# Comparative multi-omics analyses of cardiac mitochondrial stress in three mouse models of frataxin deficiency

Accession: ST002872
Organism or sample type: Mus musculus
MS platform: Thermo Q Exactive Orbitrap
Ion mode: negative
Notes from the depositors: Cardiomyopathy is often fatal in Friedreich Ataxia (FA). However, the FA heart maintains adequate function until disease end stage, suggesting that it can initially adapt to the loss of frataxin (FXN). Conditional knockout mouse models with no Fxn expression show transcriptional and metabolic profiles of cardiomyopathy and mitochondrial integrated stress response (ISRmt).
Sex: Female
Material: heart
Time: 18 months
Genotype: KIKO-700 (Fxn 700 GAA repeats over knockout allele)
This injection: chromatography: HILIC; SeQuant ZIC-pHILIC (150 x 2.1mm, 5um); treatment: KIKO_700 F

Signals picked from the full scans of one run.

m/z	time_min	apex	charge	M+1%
158.127	14.82	1.4e4	-	-
174.947	14.84	3.4e4	-	-
314.905	14.84	2.7e4	-	-
130.060	14.86	1.8e4	-	-
168.005	14.86	1.6e4	-	-
135.031	14.89	4.5e4	-	-
156.925	14.89	1.6e4	-	-
109.008	14.89	1.2e4	-	-
150.001	14.91	3.0e4	-	-
200.961	14.91	2.9e4	-	-
118.005	14.91	1.3e4	-	-
191.010	14.93	3.3e4	-	-
177.055	14.93	1.2e4	-	-
199.134	14.93	1.2e4	-	-
308.057	14.95	1.2e4	-	-
135.031	14.98	4.1e4	-	-
197.045	14.98	1.5e4	-	-
195.041	14.98	1.5e4	-	-
192.103	15.00	1.3e4	-	-
138.067	15.00	1.2e4	-	-
191.013	15.02	3.2e4	-	-
332.960	15.02	2.8e4	-	-
112.012	15.02	2.8e4	-	-
128.031	15.02	1.7e4	-	-
138.039	15.02	1.6e4	-	-
185.045	15.02	1.6e4	-	-
190.949	15.02	1.5e4	-	-
189.040	15.02	1.2e4	-	-
372.970	15.04	1.5e4	-	-
157.033	15.04	1.3e4	-	-
186.041	15.04	1.3e4	-	-
202.026	15.07	3.3e4	-	-
294.993	15.09	9.2e4	-	-
114.936	15.09	4.4e4	-	-
310.978	15.09	4.1e4	-	-
213.002	15.09	3.9e4	-	-
336.887	15.09	2.4e4	-	-
295.004	15.09	2.3e4	-	-
310.965	15.09	1.4e4	-	-
288.988	15.09	1.3e4	-	-
166.993	15.09	1.3e4	-	-
312.955	15.09	1.3e4	-	-
276.109	15.09	1.3e4	-	-
168.999	15.09	1.3e4	-	-
187.072	15.09	1.2e4	-	-
293.997	15.11	2.4e4	-	-
204.030	15.11	2.0e4	-	-
217.016	15.11	2.0e4	-	-
273.022	15.11	1.5e4	-	-
173.118	15.11	1.3e4	-	-
200.056	15.11	1.2e4	-	-
304.188	15.13	7.6e4	1	17
304.061	15.13	6.1e4	-	-
273.010	15.13	5.0e4	-	-
230.151	15.13	3.7e4	-	-
364.960	15.13	1.7e4	-	-
209.057	15.13	1.2e4	-	-
270.102	15.15	6.1e4	-	-
254.959	15.15	3.5e4	-	-
181.947	15.15	1.8e4	-	-
143.054	15.15	1.4e4	-	-
172.025	15.15	1.3e4	-	-
253.093	15.15	1.2e4	-	-
175.025	15.20	2.8e4	-	-
196.025	15.25	1.3e4	-	-
142.996	15.25	1.2e4	-	-
150.001	15.27	2.5e4	-	-
198.959	15.29	1.9e4	-	-
535.585	15.29	1.3e4	-	-
560.044	15.29	1.2e4	-	-
422.087	15.31	1.5e4	-	-
177.055	15.31	1.4e4	-	-
199.097	15.31	1.3e4	-	-
484.048	15.34	5.3e4	1	18
183.041	15.34	1.3e4	-	-
276.940	15.36	2.4e4	-	-
358.943	15.38	1.5e4	-	-
201.113	15.38	1.3e4	-	-
236.931	15.38	1.2e4	-	-
132.868	15.40	1.6e4	-	-
582.026	15.40	1.5e4	-	-
261.017	15.40	1.2e4	-	-
365.031	15.43	1.7e4	-	-
154.965	15.45	8.3e4	-	-
135.030	15.45	4.4e4	-	-
206.010	15.45	1.4e4	-	-
136.991	15.45	1.2e4	-	-
298.931	15.47	3.9e4	-	-
323.146	15.47	2.3e4	-	-
260.963	15.47	1.9e4	-	-
318.511	15.47	1.4e4	-	-
216.981	15.47	1.2e4	-	-
263.012	15.50	1.3e4	-	-
116.983	15.52	5.5e4	-	-
185.057	15.52	1.2e4	-	-
117.023	15.54	1.2e4	-	-
114.030	15.56	1.7e4	-	-
127.076	15.56	1.5e4	-	-
83.014	15.56	1.2e4	-	-
209.056	15.59	1.2e4	-	-
150.001	15.63	3.0e4	-	-
177.048	15.63	2.6e4	-	-
128.040	15.63	2.1e4	-	-
119.039	15.63	2.0e4	-	-
172.025	15.63	1.3e4	-	-
119.024	15.66	1.6e4	-	-
408.891	15.66	1.3e4	-	-
114.936	15.68	4.8e4	-	-
128.072	15.68	1.2e4	-	-
173.118	15.68	1.2e4	-	-
136.015	15.72	1.4e4	-	-
309.104	15.72	1.4e4	-	-
154.928	15.74	4.2e4	-	-
385.016	15.74	1.8e4	-	-
230.076	15.74	1.6e4	-	-
129.970	15.74	1.2e4	-	-
150.001	15.77	2.7e4	-	-
170.997	15.77	1.5e4	-	-
168.041	15.77	1.5e4	-	-
114.936	15.79	4.8e4	-	-
208.934	15.79	3.2e4	-	-
313.186	15.79	1.7e4	-	-
119.031	15.79	1.6e4	-	-
167.021	15.79	1.4e4	-	-
203.057	15.81	3.3e4	-	-
347.060	15.81	2.6e4	-	-
338.988	15.81	2.2e4	-	-
287.110	15.81	1.8e4	-	-
327.114	15.81	1.2e4	-	-
237.124	15.83	3.2e4	-	-
177.032	15.83	3.0e4	-	-
289.010	15.83	2.3e4	-	-
168.005	15.83	2.1e4	-	-
128.030	15.83	2.0e4	-	-
303.087	15.83	1.6e4	-	-
149.989	15.83	1.6e4	-	-
119.024	15.83	1.5e4	-	-
162.893	15.83	1.4e4	-	-
193.050	15.83	1.4e4	-	-
160.893	15.83	1.3e4	-	-
227.101	15.86	8.6e4	-	-
265.057	15.86	6.3e4	-	-
156.005	15.86	5.7e4	-	-
237.871	15.86	2.4e4	-	-
238.870	15.86	2.2e4	-	-
137.986	15.86	1.9e4	-	-
236.870	15.86	1.2e4	-	-
601.009	15.88	1.3e4	-	-
210.931	15.88	1.3e4	-	-
239.871	15.88	1.3e4	-	-
579.026	15.90	5.2e4	-	-
176.981	15.90	1.2e4	-	-
99.028	15.90	1.2e4	-	-
98.967	15.92	3.7e4	-	-
240.871	15.92	2.9e4	-	-
234.872	15.92	1.9e4	-	-
155.010	15.92	1.8e4	-	-
127.034	15.92	1.5e4	-	-
118.005	15.92	1.3e4	-	-
183.041	15.95	1.3e4	-	-
158.950	15.95	1.3e4	-	-
242.873	15.97	1.2e4	-	-
142.996	15.97	1.2e4	-	-
135.031	15.99	5.2e4	-	-
150.001	16.02	2.8e4	-	-
146.036	16.02	1.3e4	-	-
114.936	16.06	4.5e4	-	-
165.055	16.06	2.1e4	-	-
111.045	16.06	2.1e4	-	-
112.987	16.06	2.0e4	-	-
429.050	16.06	1.4e4	-	-
235.953	16.08	3.4e4	-	-
135.020	16.08	2.9e4	-	-
166.054	16.08	1.7e4	-	-
177.032	16.13	3.0e4	-	-
185.057	16.13	1.2e4	-	-
83.014	16.13	1.2e4	-	-
166.062	16.13	1.2e4	-	-
155.071	16.15	2.1e4	-	-
153.067	16.15	1.7e4	-	-
505.988	16.15	1.2e4	-	-
186.041	16.15	1.2e4	-	-
157.025	16.17	1.6e4	-	-
192.103	16.17	1.3e4	-	-
150.001	16.20	2.7e4	-	-
239.140	16.20	2.0e4	-	-
134.036	16.22	2.1e4	-	-
271.081	16.26	4.3e4	-	-
123.045	16.26	3.0e4	-	-
209.081	16.26	1.7e4	-	-
293.063	16.28	4.8e4	-	-
255.107	16.31	1.3e5	1	9
131.082	16.31	9.0e4	-	-
231.063	16.31	2.8e4	-	-
188.035	16.31	1.9e4	-	-
258.082	16.31	1.2e4	-	-
391.040	16.33	1.5e4	-	-
369.198	16.33	1.5e4	-	-
337.110	16.35	3.3e4	-	-
331.093	16.35	1.7e4	-	-
